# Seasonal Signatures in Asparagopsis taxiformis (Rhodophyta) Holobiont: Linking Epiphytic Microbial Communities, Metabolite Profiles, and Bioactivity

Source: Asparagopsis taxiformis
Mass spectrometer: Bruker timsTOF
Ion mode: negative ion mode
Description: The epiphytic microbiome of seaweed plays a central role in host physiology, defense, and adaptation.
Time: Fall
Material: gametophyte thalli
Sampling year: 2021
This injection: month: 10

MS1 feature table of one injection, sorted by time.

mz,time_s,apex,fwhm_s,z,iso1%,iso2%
378.9955,824,1.5e3,5,-,-,-
220.1466,825,3.6e3,7,-,-,-
244.9058,827,2.0e3,50,-,-,-
161.1002,827,1.9e3,10,-,-,-
184.9674,827,1.4e3,19,-,-,-
352.8621,830,2.4e3,36,-,-,-
261.0258,830,1.9e3,8,-,-,-
284.8674,831,3.6e3,38,-,-,-
390.8312,831,2.3e3,30,-,-,-
456.8036,831,1.7e3,30,-,-,-
220.9137,831,1.5e3,35,-,-,-
143.9152,831,1.5e3,5,-,-,-
392.8548,831,1.2e3,9,-,-,-
376.9064,832,1.4e3,5,-,-,-
216.8539,833,2.0e3,44,-,-,-
237.0984,833,1.7e3,8,-,-,-
286.8907,834,2.2e3,39,-,-,-
544.9665,835,3.1e3,5,-,-,-
260.8489,835,1.3e3,16,-,-,-
206.1551,839,2.6e3,4,-,-,-
291.2000,840,3.4e3,6,-,-,-
246.8981,841,2.5e3,43,-,-,-
311.1685,841,2.1e3,5,-,-,-
305.2156,844,2.1e3,6,-,-,-
256.8467,844,2.0e3,35,-,-,-
180.9261,844,1.8e3,32,-,-,-
158.9392,845,1.4e3,9,-,-,-
196.8691,846,1.8e3,43,-,-,-
359.2628,848,1.6e3,11,-,-,-
443.1413,849,2.1e3,47,-,-,-
156.9547,849,1.4e3,21,-,-,-
274.1814,850,2.1e3,6,-,-,-
473.2821,854,3.4e3,6,-,-,-
327.1795,854,1.5e3,26,-,-,-
357.2466,855,1.4e3,14,-,-,-
339.2364,857,1.9e3,21,-,-,-
198.8961,858,1.6e3,37,-,-,-
429.2468,859,3.0e3,47,-,-,-
449.2942,860,1.9e3,31,-,-,-
383.1748,860,1.8e3,28,-,-,-
100.9336,861,2.8e3,47,-,-,-
130.9441,861,2.0e3,34,-,-,-
135.8946,862,1.7e3,40,-,-,-
469.2374,862,1.5e3,30,-,-,-
174.8872,864,3.2e3,35,-,-,-
703.5958,864,2.2e3,32,-,-,-
405.2862,864,1.1e3,8,-,-,-
533.3513,865,3.6e3,35,1,39,-
225.1857,865,2.5e3,5,-,-,-
467.2298,866,3.2e3,36,-,-,-
718.5950,866,1.4e3,16,-,-,-
391.3101,866,1.3e3,18,-,-,-
216.8328,867,1.7e3,18,-,-,-
521.2194,867,1.5e3,16,-,-,-
617.4821,868,1.6e3,17,-,-,-
375.2934,869,3.6e3,27,-,-,-
284.2596,869,2.8e3,27,-,-,-
213.1860,869,2.5e3,7,-,-,-
688.5805,869,2.2e3,28,-,-,-
312.2909,869,2.2e3,29,-,-,-
446.2413,870,3.0e3,28,-,-,-
343.2671,870,2.4e3,37,-,-,-
299.0444,870,1.8e3,38,-,-,-
691.2860,871,2.9e3,31,-,-,-
240.0789,871,1.8e3,48,-,-,-
589.3361,871,1.3e3,12,-,-,-
534.4086,872,3.3e3,34,-,-,-
680.6192,872,2.3e3,50,-,-,-
447.2378,872,1.5e3,17,-,-,-
297.2440,872,1.1e3,5,-,-,-
686.3082,873,3.0e3,23,-,-,-
453.2705,873,2.6e3,31,-,-,-
331.2867,873,1.4e3,16,-,-,-
174.8409,873,1.3e3,19,-,-,-
184.8634,873,1.3e3,26,-,-,-
716.5956,874,3.1e3,35,1,49,-
465.2239,874,2.8e3,36,-,-,-
587.3392,874,2.3e3,22,-,-,-
701.3272,874,2.0e3,24,-,-,-
170.8450,874,1.2e3,10,-,-,-
172.9580,876,3.5e3,45,-,-,-
676.2708,876,2.0e3,24,-,-,-
525.2095,876,1.4e3,17,-,-,-
535.4064,876,1.2e3,13,-,-,-
239.2019,878,3.3e3,7,-,-,-
238.9120,880,2.9e3,20,-,-,-
276.8749,884,3.0e3,35,-,-,-
152.9392,884,1.3e3,13,-,-,-
274.8798,884,1.2e3,7,-,-,-
156.9548,885,1.5e3,23,-,-,-
196.8694,886,1.3e3,11,-,-,-
119.9471,886,1.3e3,12,-,-,-
